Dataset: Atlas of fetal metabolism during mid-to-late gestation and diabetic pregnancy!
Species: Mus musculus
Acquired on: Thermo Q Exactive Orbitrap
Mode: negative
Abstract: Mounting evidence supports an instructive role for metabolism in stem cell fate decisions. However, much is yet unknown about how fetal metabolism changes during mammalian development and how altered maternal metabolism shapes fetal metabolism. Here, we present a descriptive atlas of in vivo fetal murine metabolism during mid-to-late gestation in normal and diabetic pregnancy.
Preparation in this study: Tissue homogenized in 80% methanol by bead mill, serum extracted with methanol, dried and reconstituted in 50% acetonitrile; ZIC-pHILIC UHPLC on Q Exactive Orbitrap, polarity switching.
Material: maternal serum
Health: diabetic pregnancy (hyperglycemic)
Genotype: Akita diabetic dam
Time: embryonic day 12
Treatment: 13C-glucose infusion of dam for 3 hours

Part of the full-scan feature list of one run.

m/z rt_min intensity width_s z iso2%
256.1915 1.54 2.3e5 30 - -
308.2665 1.54 2.1e5 14 - -
485.5663 1.54 1.9e5 28 - -
233.1535 1.54 1.9e5 19 - -
70.3118 1.54 1.6e5 22 - -
278.7254 1.54 1.5e5 20 - -
267.1950 1.58 5.3e5 14 - -
322.2374 1.58 5.3e5 27 - -
341.2788 1.58 5.1e5 25 - -
309.2781 1.58 5.0e5 22 - -
299.2575 1.58 4.8e5 22 - -
325.3097 1.58 2.7e5 30 - -
310.3102 1.58 2.7e5 27 - -
373.1670 1.58 2.1e5 16 - -
70.8157 1.58 2.0e5 25 - -
469.2463 1.58 1.7e5 19 - -
79.9551 1.58 1.1e5 14 - -
255.1774 1.63 5.7e5 22 - -
283.1381 1.63 5.3e5 19 - -
283.2079 1.63 4.8e5 25 - -
243.1952 1.63 4.6e5 16 - -
278.2978 1.63 4.5e5 22 - -
239.0583 1.63 3.7e5 16 - -
239.1274 1.63 3.6e5 22 - -
278.1950 1.63 3.4e5 30 - -
249.1482 1.63 3.2e5 19 - -
278.1261 1.63 3.2e5 16 - -
281.1205 1.63 3.0e5 25 - -
295.2629 1.63 2.9e5 19 - -
371.1117 1.63 2.9e5 19 - -
70.3166 1.63 2.5e5 30 - -
211.1687 1.63 2.4e5 11 - -
265.2163 1.63 2.3e5 30 - -
212.1768 1.63 2.1e5 11 - -
91.2422 1.63 2.0e5 19 - -
341.1938 1.63 2.0e5 33 - -
339.2271 1.67 5.0e5 27 - -
195.1375 1.67 4.3e5 16 - -
429.1532 1.67 4.0e5 25 - -
295.2260 1.67 4.0e5 22 - -
204.1014 1.67 3.6e5 14 - -
255.1967 1.67 2.8e5 27 - -
254.2918 1.67 2.0e5 19 - -
340.2836 1.67 1.7e5 16 - -
308.2219 1.72 5.8e5 22 - -
218.0959 1.72 5.7e5 17 - -
279.2854 1.72 4.5e5 30 - -
278.1998 1.72 4.1e5 22 - -
326.2321 1.72 4.0e5 19 - -
270.2064 1.72 3.8e5 22 - -
183.1373 1.72 3.6e5 17 - -
619.2857 1.72 3.1e5 22 - -
85.0278 1.72 3.0e5 36 - -
307.2741 1.72 3.0e5 25 - -
313.2366 1.72 2.9e5 14 - -
255.2686 1.72 2.9e5 30 - -
399.1429 1.72 2.6e5 27 - -
252.2320 1.72 2.2e5 19 - -
500.2753 1.76 4.5e5 25 - -
149.0226 1.76 4.2e5 19 - -
185.1165 1.76 4.0e5 22 - -
412.1872 1.76 3.4e5 19 - -
273.1333 1.76 3.3e5 17 - -
307.0263 1.76 3.2e5 14 - -
167.1060 1.76 3.2e5 11 - -
476.2755 1.76 3.0e5 19 - -
227.1275 1.76 2.6e5 22 - -
280.1915 1.76 2.5e5 17 - -
257.1381 1.76 2.2e5 22 - -
210.1484 1.76 1.8e5 19 - -
345.1549 1.76 1.4e5 11 - -
279.1224 1.81 4.3e5 11 - -
358.1850 1.81 4.0e5 11 - -
437.2648 1.81 3.8e5 27 - -
113.0590 1.81 3.7e5 30 - -
357.2377 1.81 3.3e5 17 - -
183.1010 1.81 2.8e5 25 - -
199.1323 1.81 2.7e5 22 - -
570.3380 1.81 2.3e5 25 - -
285.1324 1.81 2.1e5 28 - -
578.3062 1.81 2.0e5 25 - -
209.1530 1.81 1.9e5 14 - -
221.0805 1.81 1.6e5 11 - -
155.0695 1.86 4.8e5 22 - -
198.1119 1.86 4.1e5 14 - -
554.3064 1.86 3.8e5 19 - -
433.2331 1.86 3.3e5 25 - -
150.9465 1.86 2.8e5 11 - -
467.1577 1.86 2.7e5 14 - -
435.2490 1.86 2.4e5 17 - -
151.0382 1.86 2.3e5 25 - -
311.2212 1.86 2.3e5 14 - -
143.0696 1.86 1.8e5 31 - -
528.2910 1.86 1.8e5 11 - -
119.0484 1.86 1.7e5 28 - -
433.1484 1.90 5.7e5 22 - -
255.2787 1.90 5.2e5 14 - -
431.2084 1.90 5.2e5 14 - -
280.2974 1.90 5.2e5 19 - -
387.1822 1.90 2.6e5 36 - -
